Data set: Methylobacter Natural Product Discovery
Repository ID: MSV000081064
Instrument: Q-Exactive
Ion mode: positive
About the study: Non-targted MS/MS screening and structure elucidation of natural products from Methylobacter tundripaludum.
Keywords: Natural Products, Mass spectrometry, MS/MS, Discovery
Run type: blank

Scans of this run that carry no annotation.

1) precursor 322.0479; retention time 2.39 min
308.032 100
322.048 75
278.021 22
290.021 2

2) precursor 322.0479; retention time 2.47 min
308.032 100
322.048 90
278.021 29
290.021 4
260.011 2

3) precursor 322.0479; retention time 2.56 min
308.031 100
322.048 83
278.021 26

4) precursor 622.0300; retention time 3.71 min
622.029 100
540.006 17
477.989 14
488.834 10
439.213 9
575.070 9
247.896 9
471.441 8
259.011 8
171.955 8
437.837 8
444.238 8
454.436 8
446.391 8

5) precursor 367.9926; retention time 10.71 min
344.977 100
327.230 13
367.993 4

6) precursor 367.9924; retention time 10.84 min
344.977 100
327.230 30
327.345 8
367.994 8
83.086 3
326.342 3
81.070 2

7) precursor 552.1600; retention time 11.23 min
299.061 100
167.056 38
526.238 22
348.034 22
491.197 22
169.942 21
247.841 21
476.092 20
394.776 20
190.991 20
298.305 20
110.989 20
316.191 19
414.278 19

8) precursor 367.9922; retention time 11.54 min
344.977 100
327.230 37
367.994 6

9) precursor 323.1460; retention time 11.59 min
323.147 100
300.061 39
251.126 15
300.065 11
299.062 4
309.036 3
284.030 2
282.279 2
282.051 2
282.055 1
284.034 1
308.033 1
255.058 1

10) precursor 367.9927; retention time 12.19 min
344.978 100
327.230 18
367.994 8
326.966 3
130.025 2
360.104 2

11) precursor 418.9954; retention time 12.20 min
87.044 100
202.108 44
373.309 15
373.272 14
418.997 13
316.951 12
258.773 12
317.131 12
138.976 11
266.945 10
320.210 10
159.154 10
231.850 10
104.851 10

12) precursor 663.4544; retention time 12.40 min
495.267 100
439.204 62
383.142 27
551.330 13
57.070 9
327.079 6

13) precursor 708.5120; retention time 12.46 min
495.267 100
551.330 56
439.204 43
607.393 28
383.142 8
57.071 4
703.749 3
228.002 3
359.060 3
343.190 2
440.690 2
663.457 2
553.928 2
482.783 2

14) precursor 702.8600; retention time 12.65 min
226.952 100
158.964 50
90.977 23

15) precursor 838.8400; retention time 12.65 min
226.952 100
158.964 24
90.977 11
362.927 6

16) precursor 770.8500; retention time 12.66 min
226.952 100
158.964 35
90.977 18
362.927 4
229.002 4
